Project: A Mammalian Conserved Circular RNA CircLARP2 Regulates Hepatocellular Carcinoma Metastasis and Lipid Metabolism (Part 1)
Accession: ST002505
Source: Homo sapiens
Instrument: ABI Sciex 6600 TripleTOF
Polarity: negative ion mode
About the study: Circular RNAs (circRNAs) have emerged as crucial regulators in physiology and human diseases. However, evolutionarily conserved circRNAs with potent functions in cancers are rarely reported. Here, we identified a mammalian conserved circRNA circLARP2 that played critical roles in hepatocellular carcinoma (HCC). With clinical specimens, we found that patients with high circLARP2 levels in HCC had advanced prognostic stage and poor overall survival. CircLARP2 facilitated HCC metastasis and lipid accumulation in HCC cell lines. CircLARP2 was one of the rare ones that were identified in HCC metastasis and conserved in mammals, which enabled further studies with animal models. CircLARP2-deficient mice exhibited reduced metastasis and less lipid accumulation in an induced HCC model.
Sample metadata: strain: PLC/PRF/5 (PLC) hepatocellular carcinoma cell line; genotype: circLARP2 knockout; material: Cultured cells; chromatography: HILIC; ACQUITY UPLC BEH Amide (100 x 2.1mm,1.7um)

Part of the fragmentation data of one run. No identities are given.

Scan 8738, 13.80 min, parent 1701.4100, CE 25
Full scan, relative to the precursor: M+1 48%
78.9581   22;
117.7864   5;
122.9849   5;
168.0428   32;
245.1524   7;
245.1825   7;
301.9485   12;
397.0038   6;
457.5414   6;
509.3785   6;
799.6715   94;
800.6750   96;
825.6892   86;
826.6920   100

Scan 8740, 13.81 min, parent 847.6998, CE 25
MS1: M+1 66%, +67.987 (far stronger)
78.9581   7;
79.0284   4;
97.9508   3;
168.0429   20;
226.2822   4;
281.2484   11;
301.9075   7;
787.6708   100

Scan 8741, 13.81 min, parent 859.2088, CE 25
78.9582   5;
168.0429   18;
799.6733   100

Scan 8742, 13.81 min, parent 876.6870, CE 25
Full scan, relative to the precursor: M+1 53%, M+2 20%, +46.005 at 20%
98.9051   14;
168.0436   13;
186.0491   14;
350.7427   13;
400.2955   14;
540.3314   17;
607.0579   13;
766.5156   14;
799.6723   100;
876.6871   35

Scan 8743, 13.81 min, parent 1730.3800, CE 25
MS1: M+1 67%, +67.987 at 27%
78.9581   12;
80.6306   4;
103.3052   4;
112.4270   4;
168.0430   12;
281.2495   17;
365.3429   7;
799.6729   100;
800.6747   93;
800.8317   6;
851.2949   5;
855.6689   8;
1470.9348   7

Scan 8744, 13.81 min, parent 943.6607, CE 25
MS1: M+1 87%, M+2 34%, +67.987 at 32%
92.0012   7;
128.0088   8;
128.9591   30;
154.8822   8;
168.0419   9;
264.2502   7;
301.9436   15;
446.1735   7;
799.6735   100

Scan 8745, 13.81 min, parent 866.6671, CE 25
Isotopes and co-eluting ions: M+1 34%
217.8346   16;
303.2332   100;
367.0341   17;
374.0167   17;
455.1951   21

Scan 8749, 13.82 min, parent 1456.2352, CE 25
75.0996   14;
89.9844   10;
168.0441   13;
799.6716   100;
1173.6896   12

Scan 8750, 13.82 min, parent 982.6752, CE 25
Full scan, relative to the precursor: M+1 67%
112.9849   100;
132.9032   11;
155.8336   9;
380.2885   10;
552.7341   10;
724.0753   11

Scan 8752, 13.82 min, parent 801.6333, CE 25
78.9582   46;
80.9624   2;
122.9848   10;
168.0429   100;
169.0466   19;
170.0474   9

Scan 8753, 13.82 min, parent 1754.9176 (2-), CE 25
201.3865   4;
217.2889   5;
227.3784   4;
768.1146   5;
799.6746   100;
800.6799   40;
801.6798   8;
825.7070   8;
859.6937   7;
972.7469   12;
973.7487   11;
977.7950   5;
1181.9545   5;
2660.6240   6

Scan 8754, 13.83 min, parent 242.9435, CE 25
112.2968   8;
115.0859   9;
146.9610   36;
160.4649   7;
174.9558   100

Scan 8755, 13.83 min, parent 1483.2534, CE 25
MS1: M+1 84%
89.9879   34;
92.9441   32;
278.3248   36;
625.2496   39;
671.9451   39;
799.6773   100;
800.6724   84;
917.9739   41

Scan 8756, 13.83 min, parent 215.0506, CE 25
82.3393   78;
87.5252   81;
150.1940   100

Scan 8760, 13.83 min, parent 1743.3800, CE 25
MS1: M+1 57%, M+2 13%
78.9582   3;
112.9849   100;
168.0430   3;
799.6736   21;
800.6768   20

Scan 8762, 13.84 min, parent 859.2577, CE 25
78.9581   5;
168.0428   20;
799.6730   100

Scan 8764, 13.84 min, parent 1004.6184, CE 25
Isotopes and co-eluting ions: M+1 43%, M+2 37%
78.9583   13;
116.1357   10;
217.9071   9;
267.9689   100;
418.4608   9;
448.1212   9;
485.8003   10;
551.2573   13;
551.3696   10;
660.3586   27;
714.4959   10;
717.1747   12;
838.1094   12;
898.5868   26

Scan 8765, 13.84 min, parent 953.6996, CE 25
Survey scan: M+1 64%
112.9851   100;
112.9926   16;
136.0221   14;
139.0062   14;
200.1755   14;
265.7408   15;
380.3353   15;
595.5099   15

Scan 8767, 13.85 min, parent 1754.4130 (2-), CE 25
94.0484   9;
109.4790   9;
122.3660   12;
133.1185   9;
235.9697   11;
238.3239   10;
301.8778   13;
301.9060   16;
419.5823   10;
799.6744   100;
800.6809   58;
972.7358   18;
2235.4636   13

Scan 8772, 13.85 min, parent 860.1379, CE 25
78.9581   14;
168.0428   42;
799.6731   100;
800.6764   59

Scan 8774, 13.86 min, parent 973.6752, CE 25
89.0236   100;
101.0236   81;
113.0237   59;
115.9203   25;
119.0342   40;
130.9831   31;
143.0341   23;
158.9776   92;
161.0454   33;
179.0562   48;
648.6298   13;
649.6367   30;
793.6813   11;
811.6818   23

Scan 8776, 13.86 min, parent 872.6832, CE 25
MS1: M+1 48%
78.9582   27;
89.0235   29;
152.9952   53;
279.2334   45;
281.2490   44;
301.9469   22;
307.2646   30;
335.2960   26;
367.3591   100;
503.3501   48;
646.6153   19;
785.6105   66;
812.6571   58;
826.6780   33

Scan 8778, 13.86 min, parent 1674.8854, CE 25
78.9582   9;
168.0429   13;
799.6733   100;
800.6767   50

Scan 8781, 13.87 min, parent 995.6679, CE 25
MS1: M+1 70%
112.9849   100;
180.9729   11;
799.6672   11

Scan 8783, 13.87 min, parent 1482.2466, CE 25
133.0015   19;
381.8463   18;
507.1521   20;
799.6669   100

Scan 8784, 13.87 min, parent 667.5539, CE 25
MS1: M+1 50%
197.0591   49;
251.1718   48;
284.2126   49;
301.9065   100;
544.1482   53

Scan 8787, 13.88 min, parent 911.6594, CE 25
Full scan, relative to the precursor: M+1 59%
78.9577   12;
91.0572   4;
96.9594   100;
96.9686   42;
150.8290   5;
227.7436   5;
257.1958   5;
287.1036   5;
661.7440   6

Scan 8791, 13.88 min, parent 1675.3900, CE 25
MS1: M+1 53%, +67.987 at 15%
78.9581   10;
168.0428   14;
799.6730   100;
800.6763   96;
801.6794   2

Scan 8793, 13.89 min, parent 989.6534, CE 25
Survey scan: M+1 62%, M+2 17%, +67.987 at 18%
118.9657   3;
146.9608   28;
174.9559   100

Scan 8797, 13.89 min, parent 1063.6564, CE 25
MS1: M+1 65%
112.9850   100;
180.9727   15;
248.9584   7;
462.2350   5;
562.8894   5

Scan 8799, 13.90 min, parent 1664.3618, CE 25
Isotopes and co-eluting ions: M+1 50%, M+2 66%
78.9582   7;
168.0431   11;
222.9261   3;
286.8552   3;
365.1548   3;
431.0736   4;
799.6716   100;
800.6726   5

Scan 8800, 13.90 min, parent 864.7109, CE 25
79.9270   16;
99.0174   14;
168.0442   15;
585.4187   15;
658.7708   15;
802.6873   19;
803.6835   20;
804.6895   100

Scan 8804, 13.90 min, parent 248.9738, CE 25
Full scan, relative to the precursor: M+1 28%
112.9849   5;
206.8531   1;
248.9738   100

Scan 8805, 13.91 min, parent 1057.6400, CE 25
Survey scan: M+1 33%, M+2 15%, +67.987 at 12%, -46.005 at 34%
146.9608   11;
174.9558   100;
182.0917   3;
242.9427   12;
281.2471   3;
611.3074   3;
641.9878   3

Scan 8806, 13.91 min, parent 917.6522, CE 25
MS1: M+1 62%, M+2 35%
99.8648   4;
102.9560   100;
168.0432   4;
191.8776   4;
282.2509   6;
655.4132   4;
799.6786   19;
857.6737   6

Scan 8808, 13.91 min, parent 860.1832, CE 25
78.9582   15;
168.0428   39;
799.6729   66;
800.6761   100

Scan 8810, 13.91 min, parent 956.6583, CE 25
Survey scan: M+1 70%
95.9775   10;
112.9848   100;
195.8181   10;
210.0432   12;
705.4971   11

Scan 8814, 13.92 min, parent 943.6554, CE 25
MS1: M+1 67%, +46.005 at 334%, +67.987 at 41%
108.8752   5;
128.9595   28;
168.0428   11;
173.1349   6;
250.9624   5;
301.9023   9;
592.6439   7;
799.6725   100

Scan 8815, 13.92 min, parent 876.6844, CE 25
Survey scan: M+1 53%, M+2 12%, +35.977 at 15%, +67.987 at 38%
86.9636   9;
141.1576   10;
163.9820   10;
168.0432   16;
208.1085   12;
259.8808   11;
275.9442   12;
301.9478   20;
306.9149   10;
424.2638   10;
799.6732   100;
876.6860   22

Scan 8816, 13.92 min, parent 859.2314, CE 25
78.9581   6;
168.0429   17;
799.6731   100

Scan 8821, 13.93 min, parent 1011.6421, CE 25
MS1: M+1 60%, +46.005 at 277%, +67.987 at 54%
106.0573   10;
112.9851   100;
119.0064   8;
176.8598   11;
301.8999   18;
309.0194   9;
736.7266   9;
799.6652   22

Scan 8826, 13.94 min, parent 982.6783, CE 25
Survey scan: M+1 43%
79.0029   10;
112.9847   100;
125.8561   12;
166.9249   14;
451.3895   15;
824.5165   14;
825.9111   14

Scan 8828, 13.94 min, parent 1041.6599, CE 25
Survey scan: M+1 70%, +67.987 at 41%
109.9265   9;
115.9198   14;
130.9826   12;
158.9775   100;
226.9658   25;
418.8098   11;
457.8057   11

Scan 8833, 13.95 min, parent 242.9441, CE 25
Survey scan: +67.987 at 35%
146.9607   25;
174.9559   100

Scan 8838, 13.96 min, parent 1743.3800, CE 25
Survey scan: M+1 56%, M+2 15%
78.9582   2;
112.9849   100;
113.9882   2;
168.0432   2;
799.6717   24;
800.6776   20

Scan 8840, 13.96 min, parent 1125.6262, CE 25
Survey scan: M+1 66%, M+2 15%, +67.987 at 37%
75.9804   3;
97.0339   3;
146.9608   6;
174.9559   100;
242.9442   49;
275.7404   3;
311.1696   4

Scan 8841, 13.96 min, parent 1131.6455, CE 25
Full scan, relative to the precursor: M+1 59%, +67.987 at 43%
85.0677   4;
112.9849   100;
180.9726   21;
248.9605   28;
339.8367   4;
811.4602   6

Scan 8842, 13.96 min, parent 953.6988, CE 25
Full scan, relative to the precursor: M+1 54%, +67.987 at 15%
112.9849   100;
253.2186   8;
365.2960   6;
441.3583   7;
667.0709   8;
825.7030   7

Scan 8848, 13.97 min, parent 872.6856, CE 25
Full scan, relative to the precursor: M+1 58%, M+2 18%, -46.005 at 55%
89.0235   44;
101.0234   20;
112.9846   39;
119.0346   19;
152.9954   51;
279.2349   24;
281.2494   47;
367.3593   100;
503.3531   56;
521.3602   18;
646.6156   43;
785.6088   56;
812.6606   36;
826.6833   75

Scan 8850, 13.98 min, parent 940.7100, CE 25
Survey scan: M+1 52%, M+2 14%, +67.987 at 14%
112.9846   42;
162.0217   6;
171.8945   6;
235.0611   7;
279.2337   95;
281.2492   100;
307.2647   11;
363.3298   9;
391.3585   37;
393.3757   23;
540.6085   8;
765.1971   8;
880.6838   69;
920.9924   8

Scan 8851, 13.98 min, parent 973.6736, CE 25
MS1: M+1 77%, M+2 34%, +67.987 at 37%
89.0236   13;
100.9323   5;
101.0234   12;
113.0236   10;
115.8624   5;
115.9200   40;
130.9831   28;
143.0340   5;
158.9772   100;
179.0561   6;
231.8122   5;
301.8952   8;
615.0369   4;
867.6347   6

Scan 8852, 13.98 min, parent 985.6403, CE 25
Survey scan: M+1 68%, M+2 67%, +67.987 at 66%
102.9560   100;
112.9853   11;
170.9443   17;
799.6741   20

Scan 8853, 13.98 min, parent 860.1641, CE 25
78.9582   14;
168.0429   38;
799.6732   100;
800.6768   54

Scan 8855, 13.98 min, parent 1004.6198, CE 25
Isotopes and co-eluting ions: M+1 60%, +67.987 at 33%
104.9706   13;
165.8399   13;
218.2785   16;
267.9410   16;
267.9689   100;
437.4341   13;
660.3635   39;
881.3353   15

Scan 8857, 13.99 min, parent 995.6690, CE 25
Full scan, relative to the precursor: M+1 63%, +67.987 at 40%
112.9849   100;
180.9728   11;
799.6706   10

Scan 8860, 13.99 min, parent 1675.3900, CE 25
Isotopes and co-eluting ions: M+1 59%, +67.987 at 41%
78.9581   12;
88.6828   2;
168.0429   16;
169.6945   2;
215.9087   4;
219.2251   2;
799.6729   100;
800.6766   93;
1005.0726   3;
1321.0511   3

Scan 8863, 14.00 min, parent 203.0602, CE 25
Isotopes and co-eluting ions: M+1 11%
114.9379   13;
115.9200   2;
118.9655   8;
156.9985   5;
158.9969   4;
160.8924   7;
161.0129   100;
175.0661   2;
201.0442   3;
203.0602   27

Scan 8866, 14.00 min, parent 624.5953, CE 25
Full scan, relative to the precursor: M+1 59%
97.2262   81;
135.4654   100

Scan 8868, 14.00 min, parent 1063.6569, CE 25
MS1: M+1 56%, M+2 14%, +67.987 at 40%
112.9849   100;
180.9728   10;
248.9611   7;
799.6680   2

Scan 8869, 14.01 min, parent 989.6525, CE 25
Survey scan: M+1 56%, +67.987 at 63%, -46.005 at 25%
118.9658   2;
146.9610   23;
174.9558   100

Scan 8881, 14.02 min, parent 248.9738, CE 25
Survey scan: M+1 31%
112.9849   61;
180.9110   2;
180.9732   1;
248.9739   100

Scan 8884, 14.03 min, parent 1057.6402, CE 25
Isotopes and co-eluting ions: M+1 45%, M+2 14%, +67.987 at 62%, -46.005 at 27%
146.9609   11;
174.9558   100;
242.9448   11;
281.2509   9;
301.9013   6;
327.2328   3;
369.0301   3;
519.3636   3;
733.1194   3

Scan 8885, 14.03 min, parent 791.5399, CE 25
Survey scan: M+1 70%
87.9245   25;
103.9194   58;
115.9425   15;
123.9458   16;
141.9599   15;
159.9337   20;
177.9578   18;
185.9496   25;
281.2488   22;
507.3064   40;
671.5286   28;
731.5621   16;
745.5311   49;
791.5374   100

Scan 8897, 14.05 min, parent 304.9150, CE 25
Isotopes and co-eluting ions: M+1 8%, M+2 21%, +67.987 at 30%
146.9609   16;
174.9559   100;
304.9152   3

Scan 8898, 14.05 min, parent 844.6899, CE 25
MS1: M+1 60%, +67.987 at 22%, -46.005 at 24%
89.0236   39;
101.0237   34;
112.9850   30;
113.0236   21;
118.1165   14;
119.0342   23;
263.7924   11;
281.2510   28;
337.3122   17;
407.6692   12;
636.6320   100;
727.9437   12;
784.6234   25;
798.6925   64

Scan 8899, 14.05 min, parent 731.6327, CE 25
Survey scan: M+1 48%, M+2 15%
82.9531   29;
84.0082   100;
211.9678   12;
255.2332   14;
281.2486   16;
646.6168   34

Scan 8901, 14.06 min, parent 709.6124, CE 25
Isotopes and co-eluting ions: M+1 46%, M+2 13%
77.7111   37;
97.7098   37;
267.6610   37;
301.8999   100

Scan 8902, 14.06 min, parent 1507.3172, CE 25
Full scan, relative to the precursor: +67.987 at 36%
88.9334   6;
108.2710   6;
133.2206   7;
168.0426   9;
173.4683   6;
179.1152   6;
343.5301   6;
519.8029   6;
588.8694   6;
799.6758   100

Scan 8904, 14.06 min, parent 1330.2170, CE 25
77.0504   78;
303.6958   60;
557.6608   74;
682.5895   100;
930.7399   72

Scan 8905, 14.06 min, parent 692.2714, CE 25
237.2236   7;
263.2387   8;
292.9825   2;
347.3343   4;
364.3622   6;
365.3446   5;
390.3756   24;
406.3730   4;
614.5970   3;
616.6082   7;
646.6168   100

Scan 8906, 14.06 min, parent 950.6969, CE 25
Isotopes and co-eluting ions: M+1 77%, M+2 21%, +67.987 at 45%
94.7869   5;
98.4915   5;
112.9849   100;
115.2569   4;
151.9889   4;
586.3466   6

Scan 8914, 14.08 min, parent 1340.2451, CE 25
353.9306   5;
390.3751   10;
521.3828   5;
610.6535   4;
616.5908   5;
646.6169   100

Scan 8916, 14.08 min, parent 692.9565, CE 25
237.2234   10;
263.2383   11;
347.3338   8;
364.3595   10;
365.3454   4;
390.3754   30;
391.3794   4;
406.3692   7;
522.5079   3;
598.5887   3;
614.5923   4;
616.6078   9;
646.6167   100;
647.6199   34

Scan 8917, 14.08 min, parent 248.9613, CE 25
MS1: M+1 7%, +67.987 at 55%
112.9849   100;
180.9120   2

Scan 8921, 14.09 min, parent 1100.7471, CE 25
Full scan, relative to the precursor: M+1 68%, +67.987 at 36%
112.9850   100;
135.1764   10;
622.0797   14;
986.7442   19;
1059.7736   12

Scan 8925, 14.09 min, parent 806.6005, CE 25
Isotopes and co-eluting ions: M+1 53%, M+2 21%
100.9327   17;
115.9200   100;
158.9752   78;
160.8921   4;
233.2617   3;
281.2499   5;
282.2532   5;
283.2576   3;
382.7303   3;
783.9623   3

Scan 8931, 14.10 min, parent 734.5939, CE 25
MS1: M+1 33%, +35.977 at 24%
87.0082   23;
112.9849   100;
301.9059   6;
306.0323   4;
342.7945   4

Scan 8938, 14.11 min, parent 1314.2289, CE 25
159.0900   22;
298.1057   22;
301.9433   46;
377.7549   21;
608.0490   23;
620.6059   79;
646.6147   100

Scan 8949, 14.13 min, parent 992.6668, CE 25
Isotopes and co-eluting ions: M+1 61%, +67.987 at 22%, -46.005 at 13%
112.9849   100;
180.9724   9;
301.9042   3;
832.6553   4

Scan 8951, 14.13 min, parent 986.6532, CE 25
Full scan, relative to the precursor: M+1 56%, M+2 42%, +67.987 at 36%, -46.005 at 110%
89.0235   19;
101.0236   20;
113.0240   11;
119.0346   6;
143.0343   6;
146.9607   41;
161.0456   8;
174.9561   100;
179.0554   9;
303.2346   17;
367.3586   6;
850.6342   9;
872.5920   5;
894.6376   7

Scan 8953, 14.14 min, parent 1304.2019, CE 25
104.9101   61;
127.0144   52;
237.8752   66;
301.9029   100;
401.9135   56

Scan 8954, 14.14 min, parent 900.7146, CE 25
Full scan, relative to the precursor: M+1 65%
89.0235   100;
109.8674   2;
112.9851   4;
235.7843   3;
246.9116   3;
278.9077   2;
308.2541   3;
436.8514   3

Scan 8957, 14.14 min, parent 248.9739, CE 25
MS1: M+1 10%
112.9849   15;
248.9739   100

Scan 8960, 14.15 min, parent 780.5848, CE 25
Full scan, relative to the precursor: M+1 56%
100.9328   14;
115.9200   100;
128.8835   5;
158.9751   74;
239.0956   4;
301.9018   13;
344.8947   4

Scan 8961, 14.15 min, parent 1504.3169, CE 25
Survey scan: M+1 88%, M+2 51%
87.7955   18;
89.0239   24;
95.7384   21;
104.8543   20;
125.9628   18;
180.2677   25;
257.0622   25;
261.0611   23;
301.9502   32;
302.0498   20;
356.2368   21;
648.6285   31;
810.6818   100

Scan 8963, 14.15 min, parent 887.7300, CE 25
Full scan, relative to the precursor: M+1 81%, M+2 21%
75.0079   15;
78.9579   7;
168.0426   20;
281.2494   6;
289.6964   3;
296.1977   3;
392.1016   3;
663.1894   4;
758.5170   4;
827.7039   100;
853.4118   4

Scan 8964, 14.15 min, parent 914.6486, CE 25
102.9559   100;
103.0391   12;
221.1555   12;
224.0704   9;
236.1062   29;
253.2173   16;
255.2333   9;
279.2336   95;
281.2494   100;
293.1769   15;
332.8885   9;
365.3433   34;
367.3586   27;
854.6646   62

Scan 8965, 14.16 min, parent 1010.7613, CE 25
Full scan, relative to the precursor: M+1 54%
92.8764   18;
112.9848   100;
135.9367   14;
137.0811   13;
283.2440   41;
327.2350   70;
700.5325   18;
1010.7621   76

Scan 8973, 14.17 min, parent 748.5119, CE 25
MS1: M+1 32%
111.9283   3;
112.9850   5;
126.8795   3;
126.9044   100;
301.9468   6;
688.5508   5

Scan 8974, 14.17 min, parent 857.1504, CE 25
89.0235   100;
101.0236   67;
113.0237   37;
119.0343   65;
131.0344   8;
143.0347   13;
161.0455   10;
179.0561   21;
367.3600   9;
392.3918   12;
648.6321   100;
649.6351   51;
810.6864   79;
811.6880   52

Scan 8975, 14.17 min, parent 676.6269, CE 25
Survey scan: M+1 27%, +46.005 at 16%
110.0341   48;
293.7766   45;
301.9451   100;
676.6336   85
